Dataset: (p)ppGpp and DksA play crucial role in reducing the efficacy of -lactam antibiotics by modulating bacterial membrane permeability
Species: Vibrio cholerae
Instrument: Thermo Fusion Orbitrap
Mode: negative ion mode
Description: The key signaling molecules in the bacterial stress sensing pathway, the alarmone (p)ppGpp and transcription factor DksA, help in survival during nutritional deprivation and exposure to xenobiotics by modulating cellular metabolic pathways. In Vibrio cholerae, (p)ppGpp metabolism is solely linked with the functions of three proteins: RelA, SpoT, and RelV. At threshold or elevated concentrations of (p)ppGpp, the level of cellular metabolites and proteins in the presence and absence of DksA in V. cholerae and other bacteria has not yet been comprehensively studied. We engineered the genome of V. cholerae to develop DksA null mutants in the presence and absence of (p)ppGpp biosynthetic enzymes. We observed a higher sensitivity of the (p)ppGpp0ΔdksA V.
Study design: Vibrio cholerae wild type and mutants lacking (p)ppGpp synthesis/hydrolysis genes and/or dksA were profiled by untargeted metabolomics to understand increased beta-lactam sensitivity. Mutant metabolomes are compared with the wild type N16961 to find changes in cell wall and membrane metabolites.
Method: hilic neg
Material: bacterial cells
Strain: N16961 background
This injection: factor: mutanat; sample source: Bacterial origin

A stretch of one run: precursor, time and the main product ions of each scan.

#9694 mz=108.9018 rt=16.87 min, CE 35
     m/z (Th)    norm. int.
      72.3272          1000
      93.9298           970
      87.3143           962
      88.6581           947
      73.3174           919
      64.5358           891

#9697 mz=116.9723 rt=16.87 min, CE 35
     m/z (Th)    norm. int.
      59.0134          1000
      75.0084           589
      57.9687           524
      97.9454           490
      98.0856           452

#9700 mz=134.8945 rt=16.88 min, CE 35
     m/z (Th)    norm. int.
      59.0135          1000
     107.0359           651
     134.8942           597
     131.0616           392

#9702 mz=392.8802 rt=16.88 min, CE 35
     m/z (Th)    norm. int.
      59.0133          1000
     156.9905           502
     141.0162           381
     301.1388           290
     248.0643           282

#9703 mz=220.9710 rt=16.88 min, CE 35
     m/z (Th)    norm. int.
      59.0134          1000
     205.1237           615
     166.9835           544
      91.5767           507
      50.8899           490
     100.3370           480
      80.3918           459
     197.6530           446
      86.4981           417
      90.2272           407
      53.3539           402
      88.7802           402

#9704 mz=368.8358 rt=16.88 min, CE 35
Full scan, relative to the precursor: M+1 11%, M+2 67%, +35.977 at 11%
     m/z (Th)    norm. int.
     149.9866          1000
     149.9743           891
      70.8949           868
     183.0726           828
     150.0052           798
     117.0352           798
      67.8887           773

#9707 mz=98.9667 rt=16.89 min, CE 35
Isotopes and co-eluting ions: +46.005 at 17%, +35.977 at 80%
     m/z (Th)    norm. int.
      60.9926          1000
      71.9123           301
      55.0673           299
      67.0860           285
      59.9592           282

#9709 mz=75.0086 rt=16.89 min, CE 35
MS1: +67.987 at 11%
     m/z (Th)    norm. int.
      75.0083          1000
      55.7911           385
      59.4691           370
      68.9186           346
      69.6575           344

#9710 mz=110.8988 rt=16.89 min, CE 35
     m/z (Th)    norm. int.
      66.0346          1000
      50.7950           869
      56.4357           852
      73.4108           802
      51.0984           796

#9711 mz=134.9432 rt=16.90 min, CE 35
     m/z (Th)    norm. int.
      59.0134          1000
      82.9953           571
      54.0441           517
     101.0204           516
      89.0985           492

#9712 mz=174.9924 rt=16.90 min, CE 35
     m/z (Th)    norm. int.
      59.0135          1000
     132.9814           254
      91.2288           203
      54.1922           191
      68.5750           184
      88.7039           181
     103.9651           180
      76.5866           180
      64.1084           180
      53.2718           174
      55.5262           173
      70.5085           156

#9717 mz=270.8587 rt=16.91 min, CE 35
     m/z (Th)    norm. int.
     222.6362          1000
     244.9655           887
     105.8166           870
     116.2880           869
      85.1388           859
     121.8884           823
      83.4980           805
     108.3379           797
      68.0742           796
      64.4538           773
     121.2129           760
     227.3936           758
     115.6840           753
      80.7169           736

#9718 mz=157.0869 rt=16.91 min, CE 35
     m/z (Th)    norm. int.
      59.0135          1000

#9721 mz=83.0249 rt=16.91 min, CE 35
     m/z (Th)    norm. int.
      83.0247          1000
      64.7022           957

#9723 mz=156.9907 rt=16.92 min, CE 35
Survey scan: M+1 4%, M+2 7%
     m/z (Th)    norm. int.
      59.0135          1000

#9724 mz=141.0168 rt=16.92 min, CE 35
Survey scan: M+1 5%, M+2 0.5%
     m/z (Th)    norm. int.
      59.0135          1000

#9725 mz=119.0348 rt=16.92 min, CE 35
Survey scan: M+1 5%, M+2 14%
     m/z (Th)    norm. int.
      59.0135          1000

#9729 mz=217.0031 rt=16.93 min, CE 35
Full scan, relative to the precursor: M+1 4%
     m/z (Th)    norm. int.
      59.0135          1000
     174.9919           224
     217.0025            87
     210.9700            49
     195.1650            45

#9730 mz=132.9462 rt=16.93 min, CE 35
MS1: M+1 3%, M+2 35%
     m/z (Th)    norm. int.
      59.0135          1000
      75.0333           178
     101.9779           172
      91.1758           170
      66.5619           160
      68.7856           154
      53.4912           148
     109.4041           146
     102.2946           141
      95.4859           140
      67.7200           139
      50.1434           138
      54.7061           136
      69.2883           135

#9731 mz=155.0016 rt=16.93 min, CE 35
     m/z (Th)    norm. int.
      59.0135          1000

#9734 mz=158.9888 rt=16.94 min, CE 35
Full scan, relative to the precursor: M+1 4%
     m/z (Th)    norm. int.
      59.0135          1000
      61.0176            61
      60.0167            25

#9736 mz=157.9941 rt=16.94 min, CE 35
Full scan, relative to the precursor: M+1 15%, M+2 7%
     m/z (Th)    norm. int.
      59.0135          1000
      60.0168           298
     106.5138            23
     131.3121            22
      98.8267            21
      89.7248            20

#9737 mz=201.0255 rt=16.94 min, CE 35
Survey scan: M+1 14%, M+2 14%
     m/z (Th)    norm. int.
      59.0135          1000
     146.3853           110
      55.7074           104
     133.5279           104
      51.2313           103
      79.9825           102
      72.6492           101
      57.1218            99
      60.7837            94
      96.6414            93
      63.4731            92
      65.2504            90
      70.6565            90

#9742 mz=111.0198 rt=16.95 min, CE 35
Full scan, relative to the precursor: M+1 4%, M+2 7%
     m/z (Th)    norm. int.
     111.0194          1000
      98.0918           583
      70.0904           547
      59.4130           471
      96.4877           471
      66.5161           467
      83.2741           465
      73.4199           433
      52.7958           427
      58.7697           425

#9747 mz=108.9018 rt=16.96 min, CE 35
     m/z (Th)    norm. int.
      51.1891          1000
     104.9088           995
     104.9706           874
      91.7139           856

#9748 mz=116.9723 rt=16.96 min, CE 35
     m/z (Th)    norm. int.
      59.0134          1000
      51.9863           348
     107.9931           300
      52.9670           263

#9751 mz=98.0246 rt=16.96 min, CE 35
     m/z (Th)    norm. int.
      63.3154          1000
      72.7624           936
      63.1530           852
      65.2106           845
      66.4158           799
      63.0755           787
      65.7094           779
      96.3341           770
      51.7893           767
      91.8188           764
      58.7965           755
      61.2685           743
      69.6440           676
      71.4287           627

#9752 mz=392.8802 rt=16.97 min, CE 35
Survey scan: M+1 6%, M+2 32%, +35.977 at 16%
     m/z (Th)    norm. int.
      59.0134          1000
     381.4133           282
     108.9015           281
     381.3832           253

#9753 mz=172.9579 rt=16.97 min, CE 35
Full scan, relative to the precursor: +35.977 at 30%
     m/z (Th)    norm. int.
     154.9467          1000
     157.1298           334
     142.6423           332
     150.4816           324
      63.5555           321
      80.7270           307
      62.2402           304
     154.1929           299

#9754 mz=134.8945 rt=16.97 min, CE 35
     m/z (Th)    norm. int.
      59.0134          1000
     134.8941           832
      95.1078           428
      51.9027           409

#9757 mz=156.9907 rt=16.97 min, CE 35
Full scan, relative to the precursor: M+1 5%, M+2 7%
     m/z (Th)    norm. int.
      59.0135          1000

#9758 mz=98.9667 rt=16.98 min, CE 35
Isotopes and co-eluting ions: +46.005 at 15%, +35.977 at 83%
     m/z (Th)    norm. int.
      60.9926          1000
      89.3552           351
      52.7823           319
      53.5607           317
      80.0706           313
      51.6637           308
      54.5991           297

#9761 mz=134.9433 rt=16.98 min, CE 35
     m/z (Th)    norm. int.
      56.0745          1000
      59.0135           994

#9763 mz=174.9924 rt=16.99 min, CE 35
     m/z (Th)    norm. int.
      59.0135          1000
      88.6116           141
      73.2998           141
      54.3369           140
      55.0525           138
     136.7312           136
      71.9559           131

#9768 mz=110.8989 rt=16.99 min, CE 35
     m/z (Th)    norm. int.
      60.4484          1000
      58.5594           932
      95.0626           897
      51.2589           875
      71.4349           874

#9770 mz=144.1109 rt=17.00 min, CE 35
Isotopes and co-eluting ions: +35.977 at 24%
     m/z (Th)    norm. int.
     136.9046          1000
      58.0142           985
      61.9879           909
     100.0580           841

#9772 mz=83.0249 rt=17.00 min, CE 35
     m/z (Th)    norm. int.
      68.7646          1000
      52.1618           973
      76.2235           954
      65.1128           923
      52.7574           891
      80.0931           853
      74.0256           801

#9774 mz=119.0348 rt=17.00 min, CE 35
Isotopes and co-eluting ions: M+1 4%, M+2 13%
     m/z (Th)    norm. int.
      59.0135          1000

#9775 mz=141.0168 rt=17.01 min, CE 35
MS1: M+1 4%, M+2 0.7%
     m/z (Th)    norm. int.
      59.0135          1000

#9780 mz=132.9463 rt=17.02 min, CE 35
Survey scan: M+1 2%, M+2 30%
     m/z (Th)    norm. int.
      59.0133          1000
      87.6365           245
      69.2219           243
      79.8463           239
      71.0134           238
     112.7098           232
     108.5907           221
     109.5058           215
      56.1724           215
     104.4753           214
      53.3103           213
     106.1507           213
      51.9042           198

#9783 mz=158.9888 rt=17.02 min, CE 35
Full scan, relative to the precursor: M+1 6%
     m/z (Th)    norm. int.
      59.0135          1000
      61.0176            45
      60.0168            26

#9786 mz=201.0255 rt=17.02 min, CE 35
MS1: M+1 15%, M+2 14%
     m/z (Th)    norm. int.
      59.0135          1000
     148.8092           110
     152.6425           103
      53.8779            89
      74.8570            88
      58.9560            83
      72.2328            77

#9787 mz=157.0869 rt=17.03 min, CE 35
     m/z (Th)    norm. int.
      59.0135          1000

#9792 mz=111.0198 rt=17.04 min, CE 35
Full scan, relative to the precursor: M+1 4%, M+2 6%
     m/z (Th)    norm. int.
     111.0196          1000
      69.9820           384
      87.8865           325
      89.0448           309

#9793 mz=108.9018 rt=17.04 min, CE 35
     m/z (Th)    norm. int.
      83.6224          1000
      66.1658           938
      75.7281           766
      52.7215           744
      67.9368           736
      60.1353           720
      65.6962           710
      73.6465           673

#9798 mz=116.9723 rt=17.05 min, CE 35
     m/z (Th)    norm. int.
      59.0134          1000
      73.0290           564
      70.7152           340
     103.4904           319
      83.8498           317
      67.6916           303
      61.9823           298
     100.1837           282

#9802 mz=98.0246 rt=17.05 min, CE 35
     m/z (Th)    norm. int.
      60.9578          1000
      56.4695           938
      53.6157           915
      54.4872           889
      80.4297           828
      82.1681           794

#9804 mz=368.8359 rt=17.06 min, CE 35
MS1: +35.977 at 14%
     m/z (Th)    norm. int.
     137.0435          1000
     309.7957           899
      52.0688           866
     261.2738           863
      55.0371           857
     167.9271           832
     331.9332           829
      61.9759           765
     161.9626           729

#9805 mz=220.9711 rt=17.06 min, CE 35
     m/z (Th)    norm. int.
      59.0134          1000
     205.9664           632
      53.0351           542
      83.9696           495
      97.9205           489

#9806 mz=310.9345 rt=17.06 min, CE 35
     m/z (Th)    norm. int.
      59.0133          1000
     239.0720           295
      53.0738           271
     149.9797           261
     117.8486           256
     235.7516           255
     103.9831           253

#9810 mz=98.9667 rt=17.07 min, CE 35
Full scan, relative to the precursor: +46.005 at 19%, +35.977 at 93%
     m/z (Th)    norm. int.
      60.9927          1000
      82.2951           314
      59.0134           286
      68.7790           273
      71.1487           248
      94.0290           248
      83.1348           243

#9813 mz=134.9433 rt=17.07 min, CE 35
     m/z (Th)    norm. int.
      59.0134          1000
     105.1133           659
      77.8763           654

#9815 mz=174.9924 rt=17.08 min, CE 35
     m/z (Th)    norm. int.
      59.0135          1000
      77.8956           187
     164.1887           185
     121.1198           159

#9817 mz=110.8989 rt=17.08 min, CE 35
     m/z (Th)    norm. int.
      64.7938          1000
      73.7547           962
      72.6296           892
      72.9787           887
      53.3790           887
      66.6136           844

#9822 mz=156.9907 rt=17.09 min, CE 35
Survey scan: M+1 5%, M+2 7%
     m/z (Th)    norm. int.
      59.0135          1000

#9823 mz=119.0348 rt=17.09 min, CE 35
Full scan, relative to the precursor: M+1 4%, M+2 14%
     m/z (Th)    norm. int.
      59.0135          1000

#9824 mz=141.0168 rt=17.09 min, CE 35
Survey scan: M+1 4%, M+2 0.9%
     m/z (Th)    norm. int.
      59.0135          1000

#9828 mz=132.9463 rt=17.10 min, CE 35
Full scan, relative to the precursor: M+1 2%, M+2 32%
     m/z (Th)    norm. int.
      59.0135          1000
      69.0212           177
     107.1187           175
      55.0168           153
      61.0842           152

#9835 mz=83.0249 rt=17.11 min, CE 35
     m/z (Th)    norm. int.
      83.0244          1000
      60.4963           858
      58.2104           784
      59.5259           755
      80.0171           652
      51.1439           646
      68.3486           644
      51.2377           640

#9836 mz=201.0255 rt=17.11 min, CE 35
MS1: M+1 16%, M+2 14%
     m/z (Th)    norm. int.
      59.0135          1000
     109.0390            97
      80.0821            96
     118.1578            96

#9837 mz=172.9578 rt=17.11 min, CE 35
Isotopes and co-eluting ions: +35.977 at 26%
     m/z (Th)    norm. int.
     154.9468          1000
     103.0417           467
     103.9231           442
      64.0549           406
      73.0168           365

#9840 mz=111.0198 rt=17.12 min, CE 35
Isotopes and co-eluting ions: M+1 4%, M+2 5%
     m/z (Th)    norm. int.
     111.0194          1000
      89.1178           471
      98.0631           434

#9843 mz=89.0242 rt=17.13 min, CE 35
     m/z (Th)    norm. int.
      89.0241          1000
      51.0562           622
      85.9847           497

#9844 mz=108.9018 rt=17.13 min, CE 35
     m/z (Th)    norm. int.
      92.4414          1000
      69.0361           928
      68.7427           881

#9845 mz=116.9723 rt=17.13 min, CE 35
     m/z (Th)    norm. int.
      59.0134          1000
      58.2112           399
      78.8232           395
      99.9250           330
      62.8585           326
     114.4453           318
      63.2490           308

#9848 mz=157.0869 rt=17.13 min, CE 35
     m/z (Th)    norm. int.
      59.0135          1000

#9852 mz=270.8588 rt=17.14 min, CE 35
     m/z (Th)    norm. int.
      59.0136          1000
      83.7392           918
     194.0466           828
      68.5794           822
     117.5581           812
      53.3613           801
     103.2191           733
      90.3607           718
      86.9982           677

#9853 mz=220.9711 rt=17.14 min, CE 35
     m/z (Th)    norm. int.
      59.0134          1000
     166.9837           407
      51.0190           339

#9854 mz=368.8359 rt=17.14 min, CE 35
     m/z (Th)    norm. int.
     132.9457          1000
      59.0134           718
     150.0017           697
     242.8480           560
     150.0135           559
     151.8813           493
      68.0958           485
      71.8878           464

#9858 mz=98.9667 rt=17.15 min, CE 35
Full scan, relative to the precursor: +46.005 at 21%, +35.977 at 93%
     m/z (Th)    norm. int.
      60.9926          1000
      59.0134           603
      57.9837           268
      64.5797           265

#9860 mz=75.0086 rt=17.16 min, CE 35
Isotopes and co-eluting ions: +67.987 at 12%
     m/z (Th)    norm. int.
      75.0083          1000
      66.1975           483
      67.6718           466

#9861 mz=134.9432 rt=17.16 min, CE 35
     m/z (Th)    norm. int.
      99.9256          1000
      66.0866           892
      59.0134           832
     113.9385           746

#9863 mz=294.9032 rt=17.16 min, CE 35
     m/z (Th)    norm. int.
      59.0135          1000
     284.8896           109
     110.0469           109
     104.1158           106
     208.0271           103

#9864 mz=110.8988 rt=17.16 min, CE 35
     m/z (Th)    norm. int.
      66.1858          1000
      59.2540           940
      67.0297           895
      65.0968           866
      51.7580           826
     102.3979           815
      72.4230           739

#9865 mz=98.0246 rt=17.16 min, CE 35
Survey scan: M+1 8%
     m/z (Th)    norm. int.
      52.8572          1000
      56.1140           849
      53.3611           846
      93.6879           830
      81.5042           820
      54.7321           757

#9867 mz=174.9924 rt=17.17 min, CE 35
     m/z (Th)    norm. int.
      59.0135          1000
      92.8635           202
     128.9837           198
      63.0665           191
     134.0097           173
      58.0265           149

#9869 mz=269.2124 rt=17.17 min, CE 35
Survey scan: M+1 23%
     m/z (Th)    norm. int.
     269.2119          1000
      91.9235           474
      94.1015           427
     138.9343           425
      96.9763           388

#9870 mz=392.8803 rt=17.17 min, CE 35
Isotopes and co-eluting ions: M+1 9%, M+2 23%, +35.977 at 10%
     m/z (Th)    norm. int.
      59.0135          1000
     340.1694           250
     269.8119           232
     283.0302           231
     156.9904           225
     113.0550           225
     354.6974           209
     364.0263           209
     159.0101           200

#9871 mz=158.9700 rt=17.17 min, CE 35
     m/z (Th)    norm. int.
      59.0135          1000
      61.0177            51
      60.0167            31
     149.9935            26
     149.9807            22

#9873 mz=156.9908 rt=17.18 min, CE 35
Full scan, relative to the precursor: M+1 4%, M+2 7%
     m/z (Th)    norm. int.
      59.0135          1000

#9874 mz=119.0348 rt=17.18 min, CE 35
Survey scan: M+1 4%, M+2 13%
     m/z (Th)    norm. int.
      59.0135          1000

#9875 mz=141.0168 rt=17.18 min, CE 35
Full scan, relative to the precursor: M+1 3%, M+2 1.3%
     m/z (Th)    norm. int.
      59.0135          1000

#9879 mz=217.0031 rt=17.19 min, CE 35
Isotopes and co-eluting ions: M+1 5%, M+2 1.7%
     m/z (Th)    norm. int.
      59.0135          1000
     174.9922           261
     136.1130            59
     127.1177            51

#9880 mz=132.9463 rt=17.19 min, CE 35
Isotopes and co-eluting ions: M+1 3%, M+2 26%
     m/z (Th)    norm. int.
      59.0135          1000
     116.6812           182
     101.0149           182
      55.6968           174
      77.2426           166
      88.7867           166
     118.6895           164
      60.2474           147
      90.1650           143
     112.3540           138

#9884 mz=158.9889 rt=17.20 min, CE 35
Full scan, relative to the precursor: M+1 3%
     m/z (Th)    norm. int.
      59.0135          1000
      61.0178            36
      60.0168            27

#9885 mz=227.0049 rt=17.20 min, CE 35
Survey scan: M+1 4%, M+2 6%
     m/z (Th)    norm. int.
      59.0135          1000
     166.9832           268
     148.9727            93
      60.0022            50

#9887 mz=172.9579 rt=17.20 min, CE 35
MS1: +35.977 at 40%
     m/z (Th)    norm. int.
     154.9465          1000
     141.2272           857
     136.7992           825
     115.5521           789
      59.7755           757
      95.2525           756
      58.2822           741
      57.6916           702
      62.0528           701
     146.6565           699
     120.3338           675
      52.6459           665
      54.2052           650

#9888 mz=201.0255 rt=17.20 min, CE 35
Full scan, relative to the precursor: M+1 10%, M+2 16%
     m/z (Th)    norm. int.
      59.0135          1000
     149.9995           170
     150.0059           143
     149.9868           132
     180.1199           116
      66.9322            98

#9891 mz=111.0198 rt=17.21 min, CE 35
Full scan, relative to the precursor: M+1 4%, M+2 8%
     m/z (Th)    norm. int.
     111.0195          1000
      55.0636           657
      50.3956           609
     103.7801           597
      97.7309           587
      50.4482           582
      63.4370           562
      65.5726           553

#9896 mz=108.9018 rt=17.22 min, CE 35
     m/z (Th)    norm. int.
      98.0534          1000
      75.3221           990
      72.6046           976
      61.7456           938
      97.7923           905
      53.9710           880
     101.8804           855

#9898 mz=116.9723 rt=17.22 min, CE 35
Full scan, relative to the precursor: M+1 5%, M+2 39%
     m/z (Th)    norm. int.
      59.0134          1000
      54.0311           497
      99.9254           474
     107.9575           446
